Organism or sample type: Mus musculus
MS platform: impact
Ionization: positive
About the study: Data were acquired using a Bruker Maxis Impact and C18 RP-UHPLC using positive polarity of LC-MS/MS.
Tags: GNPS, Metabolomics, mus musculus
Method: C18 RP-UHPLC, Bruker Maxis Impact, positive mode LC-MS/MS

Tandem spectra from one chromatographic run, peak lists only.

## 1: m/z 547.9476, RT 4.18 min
trace, up to 10%: [121.0809 136.0715 141.0988 169.0920 219.1452 247.1366 268.1497 333.1857 394.2057 461.2637 467.2469]
minor, 10 to 30%: [70.0640 129.0982 186.1189 199.1041 217.1286 227.0963 245.1245 295.1375 326.1648]
major, 30 to 70%: [267.1436]
dominant, over 70%: [120.0780]

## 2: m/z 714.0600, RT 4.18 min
minor, 10 to 30%: [86.0949 101.0692 130.0620 132.0994 136.0722 160.0889 200.1356 207.1113 228.1305 231.1652 235.1054 298.1129 315.1388 341.2020 621.3264 621.8273 677.8648 678.3730]
major, 30 to 70%: [620.8299 677.3687]
dominant, over 70%: [129.0986 159.0877]

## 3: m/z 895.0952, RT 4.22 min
minor, 10 to 30%: [120.0771 212.1320 231.1668 278.1466 296.1557 313.1393 367.2253 393.1850 395.2171 543.2999 673.3217 685.8115 686.3101 874.3969 883.4176]
major, 30 to 70%: [323.1637 410.1961 491.2531 526.2598 641.3519]
dominant, over 70%: [392.1874 640.3491]

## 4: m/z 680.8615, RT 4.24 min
trace, up to 10%: [70.0637 120.0744 171.0721 183.1452 211.1409 216.0936 217.1273 245.1221 251.1440 316.1389 343.1564 365.1860 376.1887 427.1685 494.2155 559.2303 672.3035]
minor, 10 to 30%: [110.0680 189.0811 217.0767 230.1550]
dominant, over 70%: [229.1492]

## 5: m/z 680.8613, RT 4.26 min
trace, up to 10%: [70.0645 129.0994 159.0902 171.0702 183.1436 189.0826 211.1398 223.1531 231.1634 251.1429 279.1394 316.1420 324.2223 343.1534 462.2228 559.2274 607.3041 622.0182]
minor, 10 to 30%: [110.0695 217.0759 230.1498]
dominant, over 70%: [229.1491]

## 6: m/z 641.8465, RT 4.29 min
minor, 10 to 30%: [72.0794 101.0692 130.0618 160.0903 185.0882 187.0847 204.1079 242.1450 256.1236 273.1501 298.1101 298.1506 315.1353 410.2300 498.2617 610.3420 611.3351 627.3621]
major, 30 to 70%: [297.1476 384.1789 497.2601]
dominant, over 70%: [159.0889]

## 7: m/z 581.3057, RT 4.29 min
trace, up to 10%: [143.1175 169.0890 199.0996 201.1254 219.1445 228.0996 245.1219 296.1429 516.7741 517.2805 560.3259]
minor, 10 to 30%: [121.0803 129.1003 186.1207 227.0970 268.1468 295.1366 326.1588 394.2046]
major, 30 to 70%: [217.1292 267.1422]
dominant, over 70%: [120.0780]

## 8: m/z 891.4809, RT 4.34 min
minor, 10 to 30%: [169.1301 183.1452 211.1383 258.1016 275.0971 293.1262 310.2027 323.1656 392.1875 422.1678 617.2834 640.3503 681.4000 681.9047 730.3605]
major, 30 to 70%: [181.0929 197.1246 342.2305]
dominant, over 70%: [136.0722 292.1227 421.1622 891.4805]

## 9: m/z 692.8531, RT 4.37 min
trace, up to 10%: [121.0822 247.1405 297.1405 450.2618 461.2385 473.2296]
minor, 10 to 30%: [199.1019 217.1295 227.0986 245.1245 268.1471 296.1412 326.1628 351.1943 394.2074 460.7343 471.2090 677.3521]
major, 30 to 70%: [676.3520]
dominant, over 70%: [120.0780 267.1430 295.1377]

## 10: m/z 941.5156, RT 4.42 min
minor, 10 to 30%: [169.1296 181.0929 197.1239 211.1391 231.1650 275.0962 293.1253 422.1658 441.2972 615.8569 617.2797 730.3602 730.9370 731.4382 825.9349 826.4378 882.4767 882.9779]
major, 30 to 70%: [136.0723 421.1626]
dominant, over 70%: [292.1227 941.5164]

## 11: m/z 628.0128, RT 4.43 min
trace, up to 10%: [118.0837 137.0764 182.0951 211.1379 264.1287 510.7903 518.2137 617.2775]
minor, 10 to 30%: [70.0647 86.0949 183.1450 197.1239 231.1646 258.1023 275.0963 293.1250 422.1647]
major, 30 to 70%: [169.1294 181.0930 292.1224 421.1631]
dominant, over 70%: [136.0723]

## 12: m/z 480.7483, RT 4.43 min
trace, up to 10%: [86.0942 91.0518 119.0473 167.0769 202.0808 227.1007 275.0962 338.1245 352.6559 409.1974 421.1622 445.2241 458.2231 466.2348]
minor, 10 to 30%: [70.0642 137.0743 147.0400 169.1298 292.1225 457.7230]
major, 30 to 70%: [181.0924]
dominant, over 70%: [136.0722]

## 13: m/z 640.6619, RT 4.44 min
trace, up to 10%: [86.0962 119.0481 147.0410 169.1303 181.0556 197.1229 231.1621 258.0942 275.0950 293.1215 358.1902 421.1613 525.9171 554.2352 595.3063 621.3347]
minor, 10 to 30%: [137.0772 292.1206]
major, 30 to 70%: [181.0925]
dominant, over 70%: [136.0723]

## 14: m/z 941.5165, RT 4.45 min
minor, 10 to 30%: [169.1295 197.1238 211.1389 231.1659 258.1030 275.0967 293.1264 422.1654 441.2981 615.8555 617.2789 730.3621 730.9362 731.4367 825.9371 826.4365 882.4764]
major, 30 to 70%: [136.0723 181.0930]
dominant, over 70%: [292.1228 421.1626 941.5165]

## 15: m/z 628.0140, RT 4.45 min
trace, up to 10%: [118.0818 209.0891 230.1092 510.7927 565.3068 593.2938 617.2789]
minor, 10 to 30%: [70.0646 86.0946 169.1297 183.1441 197.1234 211.1378 231.1655 258.1030 264.1293 275.0963 293.1249 421.1621]
major, 30 to 70%: [181.0932 292.1231]
dominant, over 70%: [136.0722]

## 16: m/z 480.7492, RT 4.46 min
trace, up to 10%: [70.0630 84.0425 86.0945 119.0473 155.0836 258.1031 275.1011 293.1245 331.1486 340.1684 371.1998 421.1636 429.7194 458.2198 471.2290 479.2492]
minor, 10 to 30%: [147.0418 169.1300 181.0919 292.1209 457.7235]
dominant, over 70%: [136.0722]

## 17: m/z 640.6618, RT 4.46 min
trace, up to 10%: [86.0944 182.0958 212.1002 258.0677 275.0983 293.1267 421.1632 436.2037 522.7713 523.2748 568.2642 579.3093 620.8353 621.3431 621.8405]
minor, 10 to 30%: [137.0761 169.1279 197.1226 292.1262 564.7096]
major, 30 to 70%: [181.0937]
dominant, over 70%: [136.0731]

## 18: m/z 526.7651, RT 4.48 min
trace, up to 10%: [141.0997 218.1306 228.1009 246.1283 265.1488 316.1595 326.1628 415.2245]
minor, 10 to 30%: [70.0645 121.0816 169.0936 199.1027 247.1382 318.1745 374.1647 471.2133]
major, 30 to 70%: [166.0826 217.1281 219.1454 227.0980 245.1227]
dominant, over 70%: [120.0783]

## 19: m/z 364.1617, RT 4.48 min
trace, up to 10%: [213.0914 221.0934 222.0872 284.1245 285.1193 317.1309 335.1461 340.1310 349.1457]
minor, 10 to 30%: [103.0532 121.0793 326.1367]
dominant, over 70%: [120.0783]

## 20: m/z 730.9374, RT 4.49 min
minor, 10 to 30%: [70.0649 170.1340 183.1468 198.1285 211.1393 227.0970 231.1654 310.2055 367.2260 441.2972 510.7922 511.2917 559.3180 559.8190 615.8583 616.3607 616.8616 672.3954 672.9016]
major, 30 to 70%: [730.9413]
dominant, over 70%: [169.1291 197.1239]

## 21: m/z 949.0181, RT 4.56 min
minor, 10 to 30%: [136.0722 169.1297 197.1231 211.1396 231.1653 273.1017 308.1253 324.2210 533.2142 615.8571 616.3591 632.2762 731.4388 745.3597 833.9410 889.9777]
major, 30 to 70%: [436.1617 441.2980 730.9370]
dominant, over 70%: [279.1285 307.1222 949.0152]

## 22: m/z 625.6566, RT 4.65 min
trace, up to 10%: [183.1450 188.0662 205.0925 211.1397 217.0768 292.1224 331.9446 351.9529 393.9591 413.9666 415.9663 455.9780 475.9815 477.9802 478.9860 540.9960 558.0038 559.0024]
minor, 10 to 30%: [539.9949 624.0203]
dominant, over 70%: [622.0154 623.0180]

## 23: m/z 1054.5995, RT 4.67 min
minor, 10 to 30%: [136.0726 199.1758 211.1380 258.1032 390.2306 405.2045 407.2577 518.2871 534.2424 619.3311 648.3282 939.0170 939.5168 956.5248 995.5606 996.0619]
major, 30 to 70%: [227.1705 292.1222 421.1626 441.2981]
dominant, over 70%: [647.3264 1054.5989]

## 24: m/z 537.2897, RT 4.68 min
trace, up to 10%: [70.0636 120.0782 241.0722 258.1012 421.1617 457.7259 458.7278 466.2296 507.2532 515.7693 523.2734]
minor, 10 to 30%: [84.0434 137.0738 169.1291 181.0930 197.1263 227.1704 292.1241 514.2693]
major, 30 to 70%: [86.0943 199.1763]
dominant, over 70%: [136.0712]

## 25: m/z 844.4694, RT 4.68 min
trace, up to 10%: [70.0637 120.0791 197.1266 216.1392 330.1585 552.3620 659.3056 672.3026 673.8557 674.3492 722.8809 778.9202]
minor, 10 to 30%: [183.1426 245.1801 316.1777 343.2318 431.2032 844.4668]
major, 30 to 70%: [211.1403 215.1342]
dominant, over 70%: [187.1396 342.2309]

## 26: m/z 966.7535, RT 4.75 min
minor, 10 to 30%: [136.0735 150.0557 249.1217 308.1899 409.2390 620.3262 888.4510]
major, 30 to 70%: [197.1267 199.1026 217.1284 235.1391 245.1246 263.1331 296.1921 326.1646 342.1753 455.2549 584.3167 638.3380]
dominant, over 70%: [227.0971 475.2118 583.3123]

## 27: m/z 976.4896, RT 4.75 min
minor, 10 to 30%: [226.1116 227.0993 360.1832 453.2357 521.7637 638.3398 700.8465 710.6855 756.8924 757.3921 888.4538]
major, 30 to 70%: [340.1546 475.2174 578.2842 700.3439 709.6808 710.0169]
dominant, over 70%: [136.0727 217.1286 235.1383 245.1225 263.1322]

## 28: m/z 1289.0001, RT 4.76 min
trace, up to 10%: [199.1024 249.1219 342.1747 472.2831 477.2118 603.2686 638.3344 908.4730 1033.5920 1059.5222]
minor, 10 to 30%: [455.2560 476.2149 584.3161 887.9468 888.4492 1032.5898 1057.5176 1058.5182]
major, 30 to 70%: [227.0977 326.1634 583.3121]
dominant, over 70%: [475.2118]

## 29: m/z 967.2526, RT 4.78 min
minor, 10 to 30%: [136.0724 197.1237 263.1317 308.1902 360.1860 395.2558 409.2383 638.3357]
major, 30 to 70%: [199.1037 217.1293 235.1376 245.1234 249.1214 296.1903 326.1656 340.1543 342.1764 455.2540 584.3118]
dominant, over 70%: [227.0979 475.2135 583.3126]

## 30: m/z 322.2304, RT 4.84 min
trace, up to 10%: [122.0601 136.0732 179.1273 192.1354 262.2111 263.2102 272.2030 304.2192 320.2451]
minor, 10 to 30%: [291.2119]
major, 30 to 70%: [290.2042]
dominant, over 70%: [322.2310]

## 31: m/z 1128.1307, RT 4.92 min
minor, 10 to 30%: [211.1393 233.1595 258.1037 262.1574 292.1234 375.2387 405.2043 421.1636 509.3026 534.2469 537.2943 665.3522 795.3965 1012.5507 1013.0437 1069.5935 1103.5913]
major, 30 to 70%: [441.2981 794.3918]
dominant, over 70%: [261.1540 374.2363 1128.1315]

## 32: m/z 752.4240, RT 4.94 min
minor, 10 to 30%: [70.0654 136.0728 169.1297 181.0931 183.1446 211.1390 232.1686 234.1621 249.1555 258.1028 262.1573 292.1235 405.2048 421.1631 665.3591 711.3806]
major, 30 to 70%: [86.0947 120.0785 231.1646 233.1596 374.2352]
dominant, over 70%: [261.1552]

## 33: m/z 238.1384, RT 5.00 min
trace, up to 10%: [109.0637 121.0876 135.1044 137.0932 149.0802 150.1232]
minor, 10 to 30%: [148.0710 238.1370]
major, 30 to 70%: [136.1091]
dominant, over 70%: [178.1191]

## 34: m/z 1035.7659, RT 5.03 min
minor, 10 to 30%: [120.0783 159.1101 212.1348 226.1136 278.1462 296.1544 395.2176 481.2613 509.2579 526.2612 543.3018 673.3182 787.4172 922.4354 942.8022 943.1479]
major, 30 to 70%: [323.1639 410.1953 491.2514 641.3553]
dominant, over 70%: [392.1854 640.3521]

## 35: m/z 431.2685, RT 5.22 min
trace, up to 10%: [119.0829 147.1129 254.1978 356.2637 357.2614 393.1954 411.2150 429.2199]
minor, 10 to 30%: [355.2561]
dominant, over 70%: [431.2682]

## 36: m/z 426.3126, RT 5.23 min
trace, up to 10%: [145.0953 147.1145 159.1134 161.1307 185.1306 199.1456 201.1584 213.1592 221.1474 227.1742 241.1914 245.1453 247.1621 255.2041 259.1632 319.2387 337.2466 357.2615 373.2669 411.2178]
minor, 10 to 30%: [356.2591]
dominant, over 70%: [355.2564]

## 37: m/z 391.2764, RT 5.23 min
trace, up to 10%: [131.0847 157.0971 171.1083 173.1305 175.1499 201.1573 211.1429 214.1625 215.1777 245.1466 247.1637 319.2357]
minor, 10 to 30%: [133.0992 145.0968 147.1149 159.1132 161.1294 199.1435 337.2498 356.2597]
major, 30 to 70%: [213.1596]
dominant, over 70%: [355.2562]

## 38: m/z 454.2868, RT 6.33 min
trace, up to 10%: [95.0844 257.2430 275.2542 282.2771 315.2754]
minor, 10 to 30%: [452.3232]
major, 30 to 70%: [314.2721]
dominant, over 70%: [313.2676]

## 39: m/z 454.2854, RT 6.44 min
trace, up to 10%: [71.0847 155.0057 173.0185 216.0619 283.2736 315.2733]
minor, 10 to 30%: [282.2755 314.2707]
dominant, over 70%: [313.2688]

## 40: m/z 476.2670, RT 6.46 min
trace, up to 10%: [120.9646 314.2689 353.2576 449.1918 476.2698]
minor, 10 to 30%: [195.0005 415.2104 434.2278]
major, 30 to 70%: [313.2686]
dominant, over 70%: [433.2252]

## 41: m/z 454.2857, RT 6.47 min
trace, up to 10%: [95.0836 98.9826 123.1142 143.1025 155.0075 173.0167 239.2319 283.2778]
minor, 10 to 30%: [282.2762 314.2723]
dominant, over 70%: [313.2697]

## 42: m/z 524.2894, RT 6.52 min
trace, up to 10%: [88.0385 98.9825 106.0481 135.1135 173.0166 247.2376 265.2494 306.2765 341.2894 353.2835]
minor, 10 to 30%: [155.0081 340.2871 352.2795]
dominant, over 70%: [339.2835]

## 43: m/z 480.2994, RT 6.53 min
trace, up to 10%: [81.0682 135.1149 155.0090 205.1930 265.2557 308.2860]
minor, 10 to 30%: [121.0979]
major, 30 to 70%: [340.2862]
dominant, over 70%: [339.2839]

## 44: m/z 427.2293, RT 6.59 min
trace, up to 10%: [337.1914 351.1586]
minor, 10 to 30%: [317.1755 318.1807 336.1862 354.1984]
dominant, over 70%: [335.1823 353.1932]

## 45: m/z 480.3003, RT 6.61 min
trace, up to 10%: [98.9839 109.0999 135.1144 155.0070 173.0153 265.2487 309.2926 313.2710 341.2861]
minor, 10 to 30%: [308.2878 340.2868]
dominant, over 70%: [339.2840]

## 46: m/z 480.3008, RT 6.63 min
trace, up to 10%: [83.0843 95.0838 97.1006 98.9829 109.0988 121.0980 135.1142 149.1318 155.0063 173.0178 265.2470 309.2922 341.2901]
minor, 10 to 30%: [308.2896 340.2874]
dominant, over 70%: [339.2842]

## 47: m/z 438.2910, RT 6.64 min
trace, up to 10%: [83.0832 98.9833 155.0064 285.2953 364.2555 420.2826 438.2937]
minor, 10 to 30%: [267.2824 284.2881]
dominant, over 70%: [266.2800]

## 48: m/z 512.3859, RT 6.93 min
trace, up to 10%: [102.0890 124.1187 256.2303 272.2578 338.3006 394.3651]
minor, 10 to 30%: [123.1144 313.2878 512.3857]
major, 30 to 70%: [255.2281]
dominant, over 70%: [312.2839]

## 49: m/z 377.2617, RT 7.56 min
trace, up to 10%: [79.0549 81.0682 93.0212 95.0851 109.0994 112.9906 121.0337 223.0475 263.2325 264.2386 341.1861 356.2127]
minor, 10 to 30%: [112.0266 167.0201 319.1910 320.1947 355.2129]
major, 30 to 70%: [130.9995 149.0102 337.2004 338.2042]
dominant, over 70%: [377.2617]

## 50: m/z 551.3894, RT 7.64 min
trace, up to 10%: [95.0848 109.0999 167.0206 223.0457 320.1931 337.2706 355.2095 375.7574 376.2481 393.2261]
minor, 10 to 30%: [130.9995 149.0097 206.1219 243.1393 263.2335 319.1908 338.2044 375.2564]
major, 30 to 70%: [197.1169 337.2005 374.7549]
dominant, over 70%: [374.2526]

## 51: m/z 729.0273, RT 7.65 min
trace, up to 10%: [197.1167 206.1213 243.1396 337.2009 375.7573 376.2508 393.2265]
minor, 10 to 30%: [375.2561 378.2647]
major, 30 to 70%: [374.7549]
dominant, over 70%: [374.2531 377.2616]

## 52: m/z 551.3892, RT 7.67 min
trace, up to 10%: [95.0838 109.0997 123.1157 167.0207 223.0445 263.2339 337.2697 339.2033 375.7585 393.2214]
minor, 10 to 30%: [130.9994 149.0099 243.1369 319.1900 338.2031 355.2117 375.2558]
major, 30 to 70%: [197.1168 206.1210 374.7545]
dominant, over 70%: [337.2003 374.2526]

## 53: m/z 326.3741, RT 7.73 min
trace, up to 10%: [184.2049 303.1815]
minor, 10 to 30%: [186.2197]
dominant, over 70%: [326.3748]

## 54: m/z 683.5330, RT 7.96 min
trace, up to 10%: [231.1406 350.7562 351.2554 355.2687]
minor, 10 to 30%: [350.2536 354.2652]
dominant, over 70%: [353.2621]

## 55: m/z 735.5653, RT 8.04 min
trace, up to 10%: [244.1480 376.7712 377.2708 381.2838]
minor, 10 to 30%: [376.2686 380.2808]
dominant, over 70%: [379.2775]

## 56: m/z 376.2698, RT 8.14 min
trace, up to 10%: [95.0849 112.0271 121.1000 135.1152 223.0474 265.2454 339.2949 358.2339 376.2711]
minor, 10 to 30%: [131.0006 149.0100 167.0214 321.2057 340.2207 357.2254]
dominant, over 70%: [339.2172]

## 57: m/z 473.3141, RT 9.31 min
trace, up to 10%: [173.0344 250.0658 363.1932 418.2578 419.2490]
minor, 10 to 30%: [249.0634 306.1323 362.1943 417.2542]
major, 30 to 70%: [305.1268]
dominant, over 70%: [361.1898]

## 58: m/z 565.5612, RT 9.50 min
trace, up to 10%: [284.8132 300.3102 312.3150 565.5634]
minor, 10 to 30%: [281.2935 283.2782 309.3278 311.3127 327.3332]
major, 30 to 70%: [299.3044]
dominant, over 70%: [282.2761 310.3086]

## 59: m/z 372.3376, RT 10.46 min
trace, up to 10%: [177.1288]
minor, 10 to 30%: [217.1575 234.1918]
dominant, over 70%: [233.1891]
